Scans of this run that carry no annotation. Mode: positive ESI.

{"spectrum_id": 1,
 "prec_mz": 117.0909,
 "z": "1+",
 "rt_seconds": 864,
 "mz_array": [75.026, 89.060, 59.049, 88.076, 117.091, 113.964, 58.065, 76.933, 70.065, 72.081],
 "intensity_array": [100, 44, 41, 35, 32, 28, 20, 18, 17, 15]}

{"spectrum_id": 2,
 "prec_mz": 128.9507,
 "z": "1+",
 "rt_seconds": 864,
 "mz_array": [112.967, 111.968, 109.969, 85.007, 71.940, 77.001, 89.060, 126.982, 86.006, 125.984],
 "intensity_array": [100, 64, 10, 9, 9, 8, 6, 6, 5, 5]}

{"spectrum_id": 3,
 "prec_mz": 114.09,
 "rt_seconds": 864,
 "mz_array": [114.091, 72.937, 82.013, 62.024, 71.029, 69.070, 81.996, 79.054, 91.001, 73.065],
 "intensity_array": [100, 12, 10, 8, 8, 6, 6, 5, 5, 4]}

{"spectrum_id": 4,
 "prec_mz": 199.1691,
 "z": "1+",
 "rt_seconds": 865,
 "mz_array": [96.961, 128.951, 117.959, 158.961, 117.935, 114.972, 135.945, 115.964, 113.964, 55.935],
 "intensity_array": [100, 99, 55, 35, 33, 30, 23, 22, 22, 19]}

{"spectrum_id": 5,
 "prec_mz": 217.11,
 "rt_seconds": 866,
 "mz_array": [217.106, 155.070, 173.081, 111.044, 83.049, 199.096, 101.060, 69.070, 135.926, 111.117],
 "intensity_array": [100, 85, 75, 39, 14, 11, 8, 8, 7, 6]}

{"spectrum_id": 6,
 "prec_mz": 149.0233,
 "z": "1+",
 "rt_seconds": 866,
 "mz_array": [149.023, 73.065, 96.033, 59.049, 105.039, 87.028, 145.017, 82.017, 121.028, 73.012],
 "intensity_array": [100, 75, 62, 42, 34, 28, 24, 17, 14, 10]}

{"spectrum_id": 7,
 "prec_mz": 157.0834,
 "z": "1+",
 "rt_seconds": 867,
 "mz_array": [115.964, 157.083, 74.938, 56.965, 113.964, 106.992, 78.997, 72.937, 97.953],
 "intensity_array": [100, 70, 27, 16, 11, 8, 8, 8, 6]}

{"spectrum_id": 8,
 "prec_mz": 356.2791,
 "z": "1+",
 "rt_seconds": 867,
 "mz_array": [161.096, 249.185, 177.091, 176.119, 118.078, 250.188, 175.112, 159.081],
 "intensity_array": [100, 95, 40, 27, 17, 7, 6, 6]}

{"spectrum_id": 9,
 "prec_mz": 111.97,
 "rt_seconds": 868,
 "mz_array": [88.004, 89.002, 56.965, 78.999, 79.996, 70.012, 61.007, 79.018, 83.996, 98.961],
 "intensity_array": [100, 91, 73, 63, 53, 49, 44, 17, 15, 14]}

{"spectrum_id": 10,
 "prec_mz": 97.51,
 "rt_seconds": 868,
 "mz_array": [72.937, 56.965, 77.998, 56.050, 75.051],
 "intensity_array": [100, 93, 44, 44, 16]}

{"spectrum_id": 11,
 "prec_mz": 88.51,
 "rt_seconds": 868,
 "mz_array": [70.065, 72.044, 61.028, 66.963],
 "intensity_array": [100, 58, 14, 12]}

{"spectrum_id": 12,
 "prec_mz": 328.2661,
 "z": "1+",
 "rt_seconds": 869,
 "mz_array": [75.026, 246.862, 98.984, 218.867, 264.872, 208.883, 236.877, 190.872, 286.220, 117.073],
 "intensity_array": [100, 77, 43, 40, 39, 29, 24, 22, 13, 11]}

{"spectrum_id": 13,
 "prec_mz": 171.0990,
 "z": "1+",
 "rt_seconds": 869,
 "mz_array": [130.966, 72.937, 130.008, 171.099, 128.950, 129.959, 89.940, 88.952, 112.956, 96.961],
 "intensity_array": [100, 50, 45, 38, 33, 33, 26, 21, 17, 16]}

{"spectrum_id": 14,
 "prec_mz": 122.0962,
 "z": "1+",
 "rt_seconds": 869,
 "mz_array": [70.013, 61.007, 56.965, 79.018, 77.020, 122.096, 86.025],
 "intensity_array": [100, 96, 41, 27, 7, 5, 4]}

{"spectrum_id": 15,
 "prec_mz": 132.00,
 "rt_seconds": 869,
 "mz_array": [115.964, 113.964, 117.959, 88.004, 78.999, 89.002, 79.997, 114.966, 72.937, 98.961],
 "intensity_array": [100, 56, 47, 45, 37, 25, 20, 15, 12, 9]}

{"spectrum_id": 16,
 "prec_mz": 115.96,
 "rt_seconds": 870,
 "mz_array": [75.026, 88.076, 70.065, 56.965, 113.964, 69.070, 59.049, 74.937, 89.060, 72.081],
 "intensity_array": [100, 95, 31, 24, 23, 22, 18, 16, 16, 13]}

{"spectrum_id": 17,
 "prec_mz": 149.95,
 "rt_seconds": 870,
 "mz_array": [113.964, 73.065, 59.049, 132.003, 121.028, 77.999, 104.009, 122.019, 110.008, 105.963],
 "intensity_array": [100, 99, 50, 43, 25, 19, 15, 13, 13, 11]}

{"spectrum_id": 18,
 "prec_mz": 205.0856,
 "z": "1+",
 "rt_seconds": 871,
 "mz_array": [149.023, 113.964, 137.964, 57.070, 163.940, 72.937, 125.964, 145.930, 96.961],
 "intensity_array": [100, 80, 17, 10, 9, 9, 9, 8, 5]}

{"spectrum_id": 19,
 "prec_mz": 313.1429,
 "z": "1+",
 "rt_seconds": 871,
 "mz_array": [91.054, 149.023, 230.890, 202.895, 174.900, 84.960, 248.900, 92.057, 220.906],
 "intensity_array": [100, 48, 27, 22, 17, 7, 5, 5, 4]}

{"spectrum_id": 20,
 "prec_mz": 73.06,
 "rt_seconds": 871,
 "mz_array": [52.918, 60.967, 54.935, 53.007, 64.418, 60.079],
 "intensity_array": [100, 96, 88, 86, 78, 77]}

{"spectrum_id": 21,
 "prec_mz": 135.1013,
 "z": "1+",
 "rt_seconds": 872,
 "mz_array": [73.065, 89.060, 74.068],
 "intensity_array": [100, 23, 6]}

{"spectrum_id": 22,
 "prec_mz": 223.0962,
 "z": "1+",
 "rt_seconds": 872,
 "mz_array": [141.958, 113.964, 149.023, 97.969, 137.964, 72.937, 177.054, 127.979, 182.962, 56.942],
 "intensity_array": [100, 87, 64, 46, 13, 9, 6, 5, 5, 5]}

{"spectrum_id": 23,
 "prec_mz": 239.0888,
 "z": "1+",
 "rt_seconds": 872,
 "mz_array": [105.033, 163.075, 239.089, 59.049, 113.964, 139.963, 91.054, 155.975, 149.059, 84.960],
 "intensity_array": [100, 80, 65, 41, 23, 11, 8, 7, 6, 5]}

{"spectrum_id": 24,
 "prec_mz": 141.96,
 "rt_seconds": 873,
 "mz_array": [70.012, 61.007, 79.018, 56.965, 113.964],
 "intensity_array": [100, 81, 39, 11, 6]}

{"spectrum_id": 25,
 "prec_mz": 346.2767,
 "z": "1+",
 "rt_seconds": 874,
 "mz_array": [75.026, 286.219, 304.230, 117.073, 93.037, 242.229, 287.221],
 "intensity_array": [100, 62, 27, 13, 7, 5, 5]}

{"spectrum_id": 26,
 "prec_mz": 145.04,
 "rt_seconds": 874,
 "mz_array": [103.955, 121.966, 104.008, 122.019, 62.929, 100.075, 131.961, 72.009, 84.959, 63.004],
 "intensity_array": [100, 34, 33, 31, 16, 8, 7, 7, 7, 5]}

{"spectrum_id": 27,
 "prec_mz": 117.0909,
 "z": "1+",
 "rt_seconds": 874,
 "mz_array": [75.026, 59.049, 88.075, 89.060, 113.964, 117.091, 70.065, 72.081, 58.065, 73.065],
 "intensity_array": [100, 52, 45, 45, 45, 23, 23, 17, 17, 16]}

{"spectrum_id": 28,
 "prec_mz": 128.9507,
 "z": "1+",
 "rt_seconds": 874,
 "mz_array": [111.968, 112.966, 77.001, 125.984, 86.006, 89.059, 70.942, 83.085, 69.070, 85.007],
 "intensity_array": [100, 35, 11, 11, 8, 8, 6, 5, 5, 4]}

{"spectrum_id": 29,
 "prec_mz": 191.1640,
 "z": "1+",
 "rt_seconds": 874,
 "mz_array": [105.963, 149.953, 59.049, 110.009, 125.964, 149.023, 137.964, 57.070, 113.964],
 "intensity_array": [100, 45, 40, 10, 8, 7, 7, 6, 4]}

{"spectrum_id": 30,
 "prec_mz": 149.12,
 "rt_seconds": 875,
 "mz_array": [73.065, 59.049, 96.033, 121.028, 132.003, 105.039, 87.028, 145.017, 82.017, 104.009],
 "intensity_array": [100, 54, 39, 25, 25, 21, 18, 15, 12, 8]}

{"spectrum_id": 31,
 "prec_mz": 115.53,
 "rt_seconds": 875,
 "mz_array": [88.076, 75.026, 70.065, 69.070, 56.965, 62.024, 71.029, 82.013, 82.994, 72.080],
 "intensity_array": [100, 67, 29, 27, 27, 24, 19, 18, 17, 12]}

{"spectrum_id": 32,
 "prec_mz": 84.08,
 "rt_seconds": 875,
 "mz_array": [84.081, 56.050, 55.054, 79.936, 53.002, 61.969],
 "intensity_array": [100, 42, 25, 18, 17, 15]}

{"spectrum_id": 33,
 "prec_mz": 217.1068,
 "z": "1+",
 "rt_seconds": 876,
 "mz_array": [155.070, 173.080, 217.106, 111.044, 83.049, 101.059, 199.096, 69.070, 55.054, 133.927],
 "intensity_array": [100, 86, 75, 53, 26, 11, 9, 8, 5, 5]}

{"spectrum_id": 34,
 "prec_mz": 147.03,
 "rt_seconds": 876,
 "mz_array": [105.954, 124.015, 123.964, 64.927, 100.075, 106.004, 133.960, 113.963, 130.008],
 "intensity_array": [100, 39, 31, 16, 10, 10, 6, 5, 5]}

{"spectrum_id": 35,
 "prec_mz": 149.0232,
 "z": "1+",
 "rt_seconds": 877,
 "mz_array": [149.023, 73.065, 59.049, 96.033, 105.039, 121.028, 132.003, 87.028, 145.017, 82.017],
 "intensity_array": [100, 63, 37, 26, 18, 14, 13, 10, 10, 7]}

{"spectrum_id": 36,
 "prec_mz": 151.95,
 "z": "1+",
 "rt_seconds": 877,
 "mz_array": [73.065, 111.968, 89.060, 113.963, 115.964, 135.101, 70.942, 88.004, 78.999, 117.091],
 "intensity_array": [100, 74, 62, 48, 45, 35, 29, 28, 26, 20]}

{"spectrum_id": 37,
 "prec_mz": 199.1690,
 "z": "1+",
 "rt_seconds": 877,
 "mz_array": [96.961, 128.951, 117.935, 158.961, 114.971, 135.945, 113.964, 55.935, 70.958, 69.070],
 "intensity_array": [100, 89, 34, 32, 26, 20, 19, 14, 14, 13]}

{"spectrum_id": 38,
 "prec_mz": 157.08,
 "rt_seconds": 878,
 "mz_array": [157.083, 115.964, 113.963, 56.965, 106.992, 78.997, 74.938, 72.937, 114.965, 116.962],
 "intensity_array": [100, 89, 27, 25, 23, 23, 22, 19, 12, 7]}

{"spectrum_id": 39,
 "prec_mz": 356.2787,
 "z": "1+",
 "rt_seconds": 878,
 "mz_array": [161.096, 249.184, 177.091, 176.119, 118.077, 160.125, 250.188, 133.101, 159.080, 175.112],
 "intensity_array": [100, 87, 47, 35, 18, 7, 7, 7, 6, 6]}

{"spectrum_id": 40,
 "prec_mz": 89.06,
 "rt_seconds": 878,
 "mz_array": [72.044, 70.065, 72.937, 72.081, 84.087],
 "intensity_array": [100, 50, 27, 19, 18]}

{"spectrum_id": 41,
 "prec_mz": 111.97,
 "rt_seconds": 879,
 "mz_array": [56.965, 61.007, 70.012, 88.004, 89.002, 78.999, 79.996, 98.961, 79.018, 67.054],
 "intensity_array": [100, 83, 80, 79, 73, 53, 52, 23, 22, 20]}

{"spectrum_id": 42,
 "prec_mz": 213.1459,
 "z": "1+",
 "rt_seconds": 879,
 "mz_array": [131.930, 213.145, 84.959, 113.964, 154.966, 96.961, 128.950, 126.972, 125.964, 88.952],
 "intensity_array": [100, 31, 23, 21, 20, 20, 18, 15, 13, 10]}

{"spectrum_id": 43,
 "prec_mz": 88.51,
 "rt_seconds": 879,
 "mz_array": [70.065, 72.044, 71.048],
 "intensity_array": [100, 82, 20]}

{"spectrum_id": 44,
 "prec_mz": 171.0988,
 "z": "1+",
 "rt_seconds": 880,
 "mz_array": [130.966, 72.937, 128.951, 130.008, 89.940, 129.959, 171.099, 112.956, 88.952, 96.961],
 "intensity_array": [100, 35, 27, 24, 22, 20, 19, 16, 13, 10]}

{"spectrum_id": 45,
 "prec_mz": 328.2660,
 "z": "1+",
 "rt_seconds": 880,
 "mz_array": [246.862, 75.026, 218.867, 98.984, 264.872, 190.872, 208.882, 236.877, 117.073, 286.220],
 "intensity_array": [100, 90, 55, 46, 39, 37, 33, 32, 11, 11]}

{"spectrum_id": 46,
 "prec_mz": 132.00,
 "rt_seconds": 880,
 "mz_array": [113.964, 115.964, 72.937, 117.959, 88.004, 78.999, 89.002, 114.966, 79.997, 75.026],
 "intensity_array": [100, 97, 65, 47, 43, 39, 22, 18, 18, 12]}

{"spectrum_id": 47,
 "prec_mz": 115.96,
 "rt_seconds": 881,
 "mz_array": [88.076, 75.026, 70.065, 56.965, 69.070, 113.964, 72.081, 59.049, 89.059, 83.993],
 "intensity_array": [100, 76, 33, 30, 23, 21, 17, 16, 14, 11]}

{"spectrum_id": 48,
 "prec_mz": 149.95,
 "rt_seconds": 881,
 "mz_array": [73.065, 113.964, 59.049, 132.003, 121.028, 104.008, 77.998, 122.019, 111.968, 110.009],
 "intensity_array": [100, 80, 52, 45, 22, 21, 17, 9, 9, 8]}

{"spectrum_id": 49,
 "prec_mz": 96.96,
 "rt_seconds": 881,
 "mz_array": [56.050, 56.965, 70.942, 79.054, 77.001, 88.952, 71.940, 86.006, 75.005, 55.018],
 "intensity_array": [100, 75, 24, 12, 9, 8, 7, 6, 5, 4]}

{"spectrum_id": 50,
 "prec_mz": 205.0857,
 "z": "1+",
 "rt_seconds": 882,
 "mz_array": [149.023, 113.963, 163.940, 145.929, 57.070, 96.961, 137.964, 72.937, 87.044, 128.950],
 "intensity_array": [100, 49, 17, 14, 13, 10, 8, 8, 7, 5]}

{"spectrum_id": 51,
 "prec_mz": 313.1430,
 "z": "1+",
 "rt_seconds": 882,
 "mz_array": [91.054, 149.023, 230.890, 202.895, 174.900, 248.901, 84.959],
 "intensity_array": [100, 46, 29, 22, 18, 7, 6]}

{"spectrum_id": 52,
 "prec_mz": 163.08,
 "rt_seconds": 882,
 "mz_array": [105.033, 89.059, 57.070, 121.957, 84.959, 113.963, 82.014, 145.065, 55.054, 121.065],
 "intensity_array": [100, 52, 38, 35, 33, 27, 27, 21, 19, 13]}

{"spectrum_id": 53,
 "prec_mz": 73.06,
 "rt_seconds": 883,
 "mz_array": [63.412, 55.054],
 "intensity_array": [100, 92]}

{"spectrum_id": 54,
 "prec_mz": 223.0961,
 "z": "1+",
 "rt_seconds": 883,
 "mz_array": [141.958, 113.963, 149.023, 97.969, 72.937, 137.964, 177.054, 127.979, 159.969, 140.961],
 "intensity_array": [100, 85, 74, 45, 9, 9, 6, 4, 4, 4]}

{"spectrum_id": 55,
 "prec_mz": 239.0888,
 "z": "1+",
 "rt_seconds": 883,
 "mz_array": [105.033, 163.075, 239.088, 59.049, 113.964, 198.021, 155.975, 84.959, 139.963, 103.075],
 "intensity_array": [100, 76, 64, 33, 16, 10, 7, 7, 7, 6]}

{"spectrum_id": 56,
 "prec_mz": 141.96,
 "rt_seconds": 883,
 "mz_array": [70.013, 61.007, 113.964, 79.018, 97.969, 56.942, 72.937, 56.965, 100.957, 95.086],
 "intensity_array": [100, 74, 39, 39, 21, 16, 11, 6, 6, 5]}

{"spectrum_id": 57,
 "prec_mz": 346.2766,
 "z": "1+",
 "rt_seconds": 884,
 "mz_array": [75.026, 286.219, 304.229, 117.073, 93.036, 287.222, 242.230, 89.041],
 "intensity_array": [100, 52, 23, 14, 7, 6, 5, 4]}

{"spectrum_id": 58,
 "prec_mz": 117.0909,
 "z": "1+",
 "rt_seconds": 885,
 "mz_array": [75.026, 88.076, 89.060, 59.049, 113.963, 117.091, 73.065, 70.065, 58.065, 72.081],
 "intensity_array": [100, 61, 51, 48, 37, 36, 22, 17, 17, 16]}

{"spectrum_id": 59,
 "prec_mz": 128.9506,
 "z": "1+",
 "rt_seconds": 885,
 "mz_array": [111.968, 112.966, 77.001, 86.006, 125.984, 89.060, 69.070, 83.085, 70.942, 55.054],
 "intensity_array": [100, 26, 11, 10, 9, 8, 7, 6, 6, 5]}

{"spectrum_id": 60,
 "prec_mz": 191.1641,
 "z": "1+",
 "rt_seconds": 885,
 "mz_array": [105.963, 149.953, 59.049, 149.023, 110.009, 57.070, 137.964, 125.964],
 "intensity_array": [100, 44, 41, 11, 9, 6, 5, 5]}

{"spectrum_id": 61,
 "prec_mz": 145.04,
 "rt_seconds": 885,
 "mz_array": [103.955, 104.008, 122.019, 121.966, 62.929, 100.076, 72.009, 63.004, 84.959, 131.962],
 "intensity_array": [100, 40, 35, 31, 15, 9, 8, 7, 6, 6]}

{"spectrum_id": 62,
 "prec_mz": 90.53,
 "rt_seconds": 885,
 "mz_array": [56.965, 72.081, 70.012, 61.008, 65.039, 67.073],
 "intensity_array": [100, 9, 6, 6, 5, 5]}

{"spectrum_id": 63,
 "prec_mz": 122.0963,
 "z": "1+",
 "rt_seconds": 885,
 "mz_array": [70.013, 61.007, 56.965, 79.018, 77.020, 122.096],
 "intensity_array": [100, 95, 40, 30, 6, 5]}

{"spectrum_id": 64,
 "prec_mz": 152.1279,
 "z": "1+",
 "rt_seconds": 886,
 "mz_array": [73.065, 111.968, 89.060, 135.102, 70.942, 117.091, 115.964, 78.999, 113.964, 125.060],
 "intensity_array": [100, 86, 60, 39, 31, 17, 15, 9, 8, 7]}

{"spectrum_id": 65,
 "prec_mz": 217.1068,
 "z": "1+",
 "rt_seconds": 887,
 "mz_array": [155.070, 173.081, 217.106, 111.044, 83.049, 69.070, 101.060, 199.096, 158.973, 176.984],
 "intensity_array": [100, 82, 71, 43, 24, 10, 9, 8, 6, 6]}

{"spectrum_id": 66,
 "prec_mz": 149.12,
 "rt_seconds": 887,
 "mz_array": [73.065, 59.049, 132.003, 96.033, 121.028, 87.028, 104.009, 105.039, 122.019, 130.966],
 "intensity_array": [100, 47, 35, 33, 27, 13, 13, 13, 11, 9]}

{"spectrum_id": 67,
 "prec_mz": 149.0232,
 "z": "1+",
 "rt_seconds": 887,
 "mz_array": [149.023, 73.065, 59.049, 96.033, 105.039, 121.028, 132.003, 87.028, 145.017, 82.017],
 "intensity_array": [100, 59, 33, 28, 22, 15, 14, 11, 9, 7]}

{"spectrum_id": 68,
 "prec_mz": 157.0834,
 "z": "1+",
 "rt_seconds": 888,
 "mz_array": [157.084, 115.964, 56.965, 113.964, 78.997, 106.992, 72.937, 74.937, 114.966, 111.968],
 "intensity_array": [100, 64, 28, 23, 20, 19, 15, 13, 10, 10]}

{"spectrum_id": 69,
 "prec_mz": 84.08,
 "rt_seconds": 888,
 "mz_array": [84.081, 56.050, 55.054, 55.074],
 "intensity_array": [100, 79, 17, 15]}

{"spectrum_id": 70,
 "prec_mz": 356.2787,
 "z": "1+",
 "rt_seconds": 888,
 "mz_array": [161.096, 249.184, 177.091, 176.119, 118.078, 250.188, 159.080, 160.124, 133.101],
 "intensity_array": [100, 89, 45, 31, 18, 8, 7, 6, 5]}

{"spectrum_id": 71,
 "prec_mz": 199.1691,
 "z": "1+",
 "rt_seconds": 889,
 "mz_array": [96.961, 128.951, 117.935, 158.961, 114.971, 135.945, 113.964, 69.070, 55.935, 107.950],
 "intensity_array": [100, 92, 31, 30, 28, 22, 17, 13, 13, 13]}

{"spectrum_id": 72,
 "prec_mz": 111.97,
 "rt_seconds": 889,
 "mz_array": [56.965, 70.013, 61.007, 88.004, 89.002, 78.999, 79.996, 79.018, 70.942, 67.054],
 "intensity_array": [100, 81, 81, 63, 50, 42, 40, 31, 26, 22]}

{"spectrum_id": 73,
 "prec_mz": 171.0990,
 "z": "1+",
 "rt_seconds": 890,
 "mz_array": [130.966, 72.937, 128.951, 89.940, 130.008, 129.959, 171.099, 112.956, 96.961, 88.952],
 "intensity_array": [100, 29, 27, 25, 19, 19, 18, 17, 12, 11]}

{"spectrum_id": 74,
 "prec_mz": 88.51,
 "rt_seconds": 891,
 "mz_array": [70.065, 72.044, 56.965, 61.028, 80.109, 75.882, 53.933],
 "intensity_array": [100, 58, 15, 14, 13, 11, 9]}

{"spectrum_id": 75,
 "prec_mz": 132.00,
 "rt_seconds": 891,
 "mz_array": [113.963, 115.964, 72.937, 88.004, 117.959, 78.999, 89.002, 79.997, 114.965, 75.026],
 "intensity_array": [100, 93, 58, 46, 43, 38, 24, 20, 19, 12]}

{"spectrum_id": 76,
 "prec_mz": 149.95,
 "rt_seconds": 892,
 "mz_array": [73.065, 59.049, 132.003, 113.964, 121.028, 104.009, 122.019, 105.033, 93.069, 77.998],
 "intensity_array": [100, 57, 53, 43, 25, 20, 15, 9, 9, 9]}

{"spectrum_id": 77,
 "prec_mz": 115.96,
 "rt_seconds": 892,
 "mz_array": [88.076, 75.026, 70.065, 56.965, 59.049, 69.070, 72.081, 113.963, 83.993, 73.065],
 "intensity_array": [100, 73, 37, 18, 17, 15, 15, 13, 11, 10]}

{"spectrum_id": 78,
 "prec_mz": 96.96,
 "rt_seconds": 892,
 "mz_array": [56.965, 56.050, 70.942, 79.054, 77.001, 86.006, 69.044, 88.952, 70.980, 55.054],
 "intensity_array": [100, 44, 38, 17, 11, 7, 6, 6, 6, 5]}

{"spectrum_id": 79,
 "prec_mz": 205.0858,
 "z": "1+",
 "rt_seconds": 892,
 "mz_array": [149.023, 145.930, 163.940, 113.964, 96.961, 128.951, 57.070, 105.935, 55.934, 135.945],
 "intensity_array": [100, 23, 19, 18, 11, 11, 11, 8, 7, 6]}

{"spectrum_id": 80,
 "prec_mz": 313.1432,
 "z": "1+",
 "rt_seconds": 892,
 "mz_array": [91.054, 149.023, 230.890, 202.895, 174.900, 84.960],
 "intensity_array": [100, 53, 20, 17, 13, 6]}

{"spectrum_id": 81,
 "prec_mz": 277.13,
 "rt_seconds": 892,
 "mz_array": [157.049, 115.039, 189.021, 129.018, 213.922, 195.912, 235.869, 207.031, 133.050, 111.008],
 "intensity_array": [100, 29, 20, 19, 14, 12, 11, 7, 5, 5]}

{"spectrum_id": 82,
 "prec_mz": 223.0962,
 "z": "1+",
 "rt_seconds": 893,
 "mz_array": [149.023, 141.958, 113.964, 97.969, 177.054, 72.937, 137.964, 150.026],
 "intensity_array": [100, 77, 67, 32, 8, 7, 7, 4]}

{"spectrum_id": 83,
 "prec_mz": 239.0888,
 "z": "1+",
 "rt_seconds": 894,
 "mz_array": [105.033, 239.088, 163.075, 59.049, 113.963, 198.020, 149.059, 139.963, 103.076, 133.086],
 "intensity_array": [100, 62, 61, 28, 18, 6, 6, 5, 4, 4]}

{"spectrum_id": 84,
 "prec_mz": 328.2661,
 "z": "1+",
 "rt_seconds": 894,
 "mz_array": [246.862, 75.026, 218.867, 98.984, 190.872, 264.872, 208.883, 236.877, 286.219, 117.073],
 "intensity_array": [100, 82, 56, 54, 35, 34, 33, 31, 9, 9]}

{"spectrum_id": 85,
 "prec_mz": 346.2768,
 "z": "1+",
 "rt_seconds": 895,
 "mz_array": [75.026, 286.219, 304.230, 117.073, 93.036, 242.229, 287.221],
 "intensity_array": [100, 55, 29, 14, 8, 6, 5]}

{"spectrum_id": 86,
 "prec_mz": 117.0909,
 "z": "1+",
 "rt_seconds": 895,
 "mz_array": [75.026, 88.076, 89.060, 59.049, 117.091, 113.964, 72.080, 73.065, 58.065, 70.065],
 "intensity_array": [100, 59, 53, 49, 33, 30, 22, 18, 18, 18]}

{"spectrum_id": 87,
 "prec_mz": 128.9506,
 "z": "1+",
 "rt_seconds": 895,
 "mz_array": [111.968, 112.966, 77.001, 70.942, 89.060, 86.006, 83.085, 125.984, 55.055, 69.070],
 "intensity_array": [100, 25, 11, 10, 9, 9, 9, 8, 8, 7]}

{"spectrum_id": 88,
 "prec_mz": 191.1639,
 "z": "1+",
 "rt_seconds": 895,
 "mz_array": [105.963, 149.952, 59.049, 149.023, 110.009, 57.070, 125.964],
 "intensity_array": [100, 44, 38, 7, 6, 6, 5]}

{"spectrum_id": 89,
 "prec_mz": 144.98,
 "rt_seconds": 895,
 "mz_array": [103.955, 104.008, 122.019, 121.966, 84.959, 62.929, 100.075, 131.962, 72.009, 136.035],
 "intensity_array": [100, 60, 58, 31, 17, 16, 9, 5, 5, 5]}

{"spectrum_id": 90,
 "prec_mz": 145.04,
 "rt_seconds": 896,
 "mz_array": [103.955, 104.008, 122.019, 121.966, 62.929, 84.960, 100.076, 131.962, 72.009, 136.035],
 "intensity_array": [100, 57, 56, 31, 17, 13, 9, 7, 6, 6]}

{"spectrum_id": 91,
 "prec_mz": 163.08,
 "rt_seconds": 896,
 "mz_array": [105.033, 89.060, 57.070, 84.959, 145.065, 121.958, 55.054, 82.014, 113.963, 121.065],
 "intensity_array": [100, 42, 35, 33, 29, 27, 22, 20, 18, 14]}

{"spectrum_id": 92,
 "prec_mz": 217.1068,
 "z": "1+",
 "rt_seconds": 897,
 "mz_array": [155.070, 173.081, 217.106, 111.044, 83.049, 101.060, 69.070, 199.097, 176.984, 55.054],
 "intensity_array": [100, 91, 72, 50, 25, 12, 9, 8, 6, 5]}

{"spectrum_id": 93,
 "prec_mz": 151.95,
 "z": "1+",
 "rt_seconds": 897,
 "mz_array": [73.065, 89.060, 111.968, 135.101, 117.091, 70.942, 115.964, 113.964, 88.004, 107.085],
 "intensity_array": [100, 60, 45, 41, 21, 21, 16, 14, 9, 7]}

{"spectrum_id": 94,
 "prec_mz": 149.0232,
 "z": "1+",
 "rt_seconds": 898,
 "mz_array": [149.023, 73.065, 59.049, 132.003, 121.028, 96.033, 105.039, 104.009, 122.019, 145.017],
 "intensity_array": [100, 54, 24, 16, 14, 14, 9, 6, 5, 4]}

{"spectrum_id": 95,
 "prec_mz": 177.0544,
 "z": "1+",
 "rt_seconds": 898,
 "mz_array": [149.023, 128.950, 96.961, 150.026, 117.934, 113.963, 135.945],
 "intensity_array": [100, 12, 12, 6, 6, 4, 4]}

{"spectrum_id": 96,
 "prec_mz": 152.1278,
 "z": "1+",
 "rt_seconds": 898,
 "mz_array": [73.065, 111.968, 89.060, 135.101, 70.942, 117.091, 115.964, 78.999, 113.964, 88.004],
 "intensity_array": [100, 68, 62, 39, 28, 18, 17, 9, 9, 8]}

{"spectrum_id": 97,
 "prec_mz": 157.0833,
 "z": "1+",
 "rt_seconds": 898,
 "mz_array": [157.083, 115.964, 56.965, 78.997, 113.964, 106.992, 74.938, 72.937, 114.965, 111.968],
 "intensity_array": [100, 57, 26, 20, 20, 19, 15, 13, 9, 9]}

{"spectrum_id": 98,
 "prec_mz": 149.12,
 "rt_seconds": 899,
 "mz_array": [73.065, 59.049, 132.003, 121.028, 96.033, 104.008, 130.966, 122.019, 105.039, 145.017],
 "intensity_array": [100, 49, 36, 25, 19, 15, 14, 14, 10, 8]}

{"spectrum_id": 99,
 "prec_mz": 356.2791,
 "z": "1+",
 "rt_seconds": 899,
 "mz_array": [161.096, 249.184, 177.091, 176.119, 118.077, 250.188, 162.099, 160.125, 175.112],
 "intensity_array": [100, 93, 42, 33, 17, 7, 7, 6, 6]}

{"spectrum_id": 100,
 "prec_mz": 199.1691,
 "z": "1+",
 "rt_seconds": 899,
 "mz_array": [96.961, 128.950, 117.935, 158.961, 114.971, 135.945, 113.963, 55.935, 70.958, 69.070],
 "intensity_array": [100, 87, 33, 30, 29, 22, 17, 14, 13, 12]}

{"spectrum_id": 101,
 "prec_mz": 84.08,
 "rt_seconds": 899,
 "mz_array": [84.081, 56.050, 55.054, 53.002, 67.054, 62.020, 79.983, 67.016],
 "intensity_array": [100, 29, 22, 16, 16, 15, 15, 14]}

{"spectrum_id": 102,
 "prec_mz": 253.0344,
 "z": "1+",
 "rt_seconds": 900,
 "mz_array": [235.023, 113.964, 212.036, 184.005, 197.117, 101.060, 80.097, 55.929],
 "intensity_array": [100, 14, 14, 10, 10, 9, 6, 5]}

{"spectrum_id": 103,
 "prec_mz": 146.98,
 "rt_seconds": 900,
 "mz_array": [105.954, 124.015, 123.964, 100.075, 64.927, 106.004, 130.008, 128.950, 138.030, 78.997],
 "intensity_array": [100, 58, 33, 21, 14, 14, 12, 9, 7, 6]}

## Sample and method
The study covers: Bacteria, Fungi
MS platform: Q Exactive Plus
Material: surface swab extract (ethanol) of wetted wood coupon
Method: reverse phase LC-MS/MS, Q Exactive Plus
Extract: ethanol swab extract
Study: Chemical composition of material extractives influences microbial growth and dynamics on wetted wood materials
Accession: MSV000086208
